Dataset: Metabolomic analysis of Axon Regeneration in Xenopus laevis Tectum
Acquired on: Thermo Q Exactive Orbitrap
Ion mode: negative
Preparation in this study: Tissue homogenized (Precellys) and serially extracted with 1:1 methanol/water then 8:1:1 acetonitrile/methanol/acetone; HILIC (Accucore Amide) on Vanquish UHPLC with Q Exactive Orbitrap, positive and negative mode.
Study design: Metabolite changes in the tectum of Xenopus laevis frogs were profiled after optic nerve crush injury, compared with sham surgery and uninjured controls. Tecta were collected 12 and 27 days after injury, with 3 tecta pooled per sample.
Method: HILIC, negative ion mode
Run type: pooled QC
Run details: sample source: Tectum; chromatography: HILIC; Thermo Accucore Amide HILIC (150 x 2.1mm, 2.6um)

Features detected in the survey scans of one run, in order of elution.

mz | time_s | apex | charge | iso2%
202.8917 | 320 | 7.2e3 | - | -
93.0067 | 320 | 5.3e3 | - | -
104.9527 | 320 | 4.9e3 | - | -
186.9176 | 320 | 4.5e3 | - | -
280.9086 | 320 | 4.1e3 | - | -
286.8538 | 320 | 3.6e3 | - | -
296.8825 | 320 | 3.4e3 | - | -
354.8414 | 320 | 1.6e3 | - | -
278.8221 | 320 | 1.5e3 | - | -
272.8770 | 320 | 1.4e3 | - | -
338.7938 | 320 | 1.3e3 | - | -
348.8961 | 320 | 1.3e3 | - | -
214.9188 | 320 | 1.2e3 | - | -
173.0844 | 320 | 7.7e2 | - | -
334.7837 | 320 | 7.7e2 | - | -
90.9791 | 320 | 4.8e2 | - | -
240.8552 | 320 | 4.6e2 | - | -
190.9279 | 322 | 1.7e4 | 1 | -
92.0058 | 322 | 1.5e4 | - | -
105.0181 | 322 | 1.3e4 | - | -
92.9268 | 322 | 5.2e3 | - | -
107.9927 | 322 | 2.9e3 | - | -
161.8416 | 322 | 2.6e3 | - | -
136.9087 | 322 | 2.2e3 | - | -
174.8642 | 322 | 1.9e3 | - | -
338.8672 | 322 | 1.5e3 | - | -
358.8516 | 322 | 1.5e3 | - | -
273.8933 | 322 | 1.4e3 | - | -
332.8488 | 322 | 1.4e3 | - | -
342.8776 | 322 | 1.3e3 | - | -
81.9769 | 322 | 1.1e3 | - | -
263.8643 | 322 | 1.0e3 | - | -
91.0256 | 322 | 1.0e3 | - | -
96.9589 | 322 | 9.5e2 | - | -
322.8200 | 322 | 9.1e2 | - | -
100.0028 | 322 | 8.6e2 | - | -
126.9349 | 322 | 8.5e2 | - | -
266.8585 | 322 | 8.3e2 | - | -
428.7739 | 322 | 8.3e2 | - | -
194.9238 | 322 | 8.3e2 | - | -
182.9879 | 322 | 8.0e2 | - | -
340.7912 | 322 | 7.9e2 | - | -
94.9893 | 322 | 7.9e2 | - | -
346.8097 | 322 | 7.5e2 | - | -
250.8842 | 322 | 7.1e2 | - | -
249.9419 | 322 | 6.3e2 | - | -
189.8575 | 322 | 5.9e2 | - | -
635.5936 | 322 | 5.5e2 | - | -
150.9407 | 322 | 5.0e2 | - | -
330.8357 | 323 | 5.8e2 | - | -
87.7061 | 323 | 5.1e2 | - | -
136.9088 | 326 | 1.2e3 | - | -
328.8386 | 326 | 8.5e2 | - | -
789.3914 | 326 | 5.7e2 | - | -
215.0325 | 328 | 3.9e3 | - | -
87.7078 | 331 | 5.2e2 | - | -
340.8646 | 333 | 6.8e2 | - | -
180.9724 | 334 | 2.1e4 | - | -
104.9527 | 334 | 4.5e3 | - | -
789.3705 | 336 | 8.0e2 | - | -
406.8548 | 336 | 7.1e2 | - | -
87.7120 | 336 | 6.9e2 | - | -
264.9347 | 343 | 1.2e4 | - | -
332.9222 | 343 | 7.0e3 | - | -
132.8668 | 343 | 6.2e3 | - | -
254.9057 | 343 | 5.1e3 | - | -
225.0614 | 343 | 4.7e3 | - | -
231.0816 | 343 | 4.6e3 | - | -
322.8933 | 343 | 4.5e3 | - | -
228.9027 | 343 | 2.9e3 | - | -
256.9029 | 343 | 2.1e3 | - | -
390.8810 | 343 | 1.7e3 | - | -
324.8906 | 343 | 1.6e3 | - | -
249.9639 | 343 | 1.3e3 | - | -
416.8837 | 343 | 1.3e3 | - | -
299.0695 | 343 | 1.2e3 | - | -
380.8520 | 343 | 1.1e3 | - | -
298.8875 | 343 | 1.1e3 | - | -
245.0434 | 343 | 1.0e3 | - | -
293.0494 | 343 | 1.0e3 | - | -
198.9446 | 343 | 9.6e2 | - | -
278.9503 | 343 | 8.9e2 | - | -
382.8492 | 343 | 8.9e2 | - | -
266.9328 | 343 | 8.7e2 | - | -
346.9378 | 343 | 8.4e2 | - | -
482.9129 | 343 | 8.0e2 | - | -
536.8844 | 343 | 8.0e2 | - | -
182.9767 | 343 | 6.5e2 | - | -
316.8748 | 343 | 6.1e2 | - | -
91.8758 | 343 | 5.8e2 | - | -
218.8738 | 343 | 5.5e2 | - | -
128.9585 | 348 | 2.3e4 | - | -
468.8970 | 348 | 1.4e3 | - | -
128.0343 | 348 | 7.8e2 | - | -
310.9312 | 349 | 5.1e2 | - | -
314.8617 | 352 | 6.1e2 | - | -
316.9480 | 356 | 1.0e4 | - | -
384.9357 | 356 | 4.2e3 | - | -
306.9194 | 356 | 4.1e3 | - | -
221.0526 | 356 | 4.1e3 | - | -
